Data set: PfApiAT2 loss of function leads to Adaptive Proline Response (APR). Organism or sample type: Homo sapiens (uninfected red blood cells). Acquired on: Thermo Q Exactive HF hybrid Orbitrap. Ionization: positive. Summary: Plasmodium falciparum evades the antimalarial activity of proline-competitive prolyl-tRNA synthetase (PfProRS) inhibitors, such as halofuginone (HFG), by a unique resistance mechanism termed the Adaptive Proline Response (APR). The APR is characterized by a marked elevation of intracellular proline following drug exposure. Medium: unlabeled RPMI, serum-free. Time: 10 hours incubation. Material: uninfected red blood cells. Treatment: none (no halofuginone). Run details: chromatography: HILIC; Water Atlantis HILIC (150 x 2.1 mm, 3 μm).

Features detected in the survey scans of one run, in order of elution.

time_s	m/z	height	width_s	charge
340	627.533	5.6e5	4	1
340	90.281	4.5e5	5	-
340	101.071	4.3e5	6	-
340	90.393	2.1e5	3	-
340	592.354	2.0e5	6	-
340	535.400	1.4e6	3	2
340	74.096	1.3e6	3	1
340	369.083	3.1e5	7	-
341	359.305	2.2e5	5	1
341	754.536	2.0e5	3	1
341	187.218	2.6e5	2	-
341	675.223	2.4e5	5	-
342	784.511	3.9e5	5	-
342	214.100	2.7e5	9	-
342	721.229	7.3e5	6	1
342	164.092	4.1e5	15	-
342	287.248	4.0e5	4	-
342	470.259	3.5e5	4	1
342	362.341	3.3e5	5	-
343	270.315	8.0e5	7	-
343	524.361	2.0e5	4	-
343	786.526	5.4e5	4	1
343	272.294	2.5e5	3	-
344	312.201	3.3e5	6	-
344	603.534	2.5e5	4	-
344	299.350	2.2e5	5	-
344	348.289	1.1e6	10	-
344	587.366	4.0e5	3	2
344	186.207	3.7e5	7	-
344	86.096	4.7e5	6	-
345	298.346	8.0e5	6	-
345	284.325	4.9e5	2	-
345	338.341	7.5e5	2	-
345	83.576	6.4e5	5	-
345	314.341	2.6e5	5	-
345	674.134	2.3e5	5	-
345	187.218	1.1e6	5	1
345	108.081	1.0e6	6	-
345	263.073	3.3e5	8	-
345	374.362	3.1e5	4	-
346	185.934	2.7e5	6	-
346	186.512	2.6e5	6	-
346	621.415	5.5e5	6	1
346	762.525	2.9e5	6	-
346	98.512	6.4e5	1	-
346	110.020	3.5e5	2	-
346	651.145	2.8e5	7	1
346	159.969	2.7e5	2	-
346	216.096	2.5e5	4	-
346	300.289	2.4e5	7	-
346	184.986	2.2e5	2	-
346	254.160	2.1e5	8	-
347	711.200	8.1e5	2	1
347	697.209	3.7e5	2	1
347	101.071	5.9e5	7	-
347	209.102	5.7e5	10	-
347	146.081	3.1e5	17	-
347	104.107	2.2e5	2	-
347	244.079	1.9e6	10	-
347	126.055	6.6e5	8	-
347	222.097	3.2e5	2	-
347	349.292	3.1e5	8	-
347	346.310	2.4e5	4	-
347	195.123	2.3e5	3	-
347	286.310	3.7e5	5	-
347	513.823	2.8e5	4	2
347	351.308	2.2e5	6	-
348	74.096	1.5e6	2	-
348	108.081	1.0e6	4	-
348	558.416	4.2e5	4	-
348	232.087	2.1e5	8	-
349	286.273	2.4e5	7	-
349	557.413	1.8e6	4	2
349	513.322	5.5e5	4	-
349	244.263	6.8e5	10	1
349	340.393	5.7e5	5	1
349	330.300	5.6e5	7	1
349	588.509	2.7e5	4	-
350	289.292	1.8e6	11	-
350	326.378	9.0e5	4	1
350	350.305	5.7e5	12	-
350	83.060	3.7e5	16	-
350	372.243	1.8e6	5	1
350	131.162	1.3e6	2	-
351	231.084	2.0e6	12	-
351	358.227	1.6e6	5	1
351	375.209	6.8e5	6	1
352	242.284	5.8e5	6	1
352	182.985	1.4e6	1	-
352	286.337	1.1e6	12	-
352	141.958	1.1e6	1	-
352	284.314	3.9e5	12	-
352	159.969	3.3e5	2	-
352	290.296	2.0e5	10	-
352	108.081	8.3e5	2	-
352	201.240	3.0e5	4	-
352	74.096	1.9e6	2	-
352	312.362	7.1e5	4	1
352	330.336	5.4e5	5	-
352	344.211	5.2e5	6	-
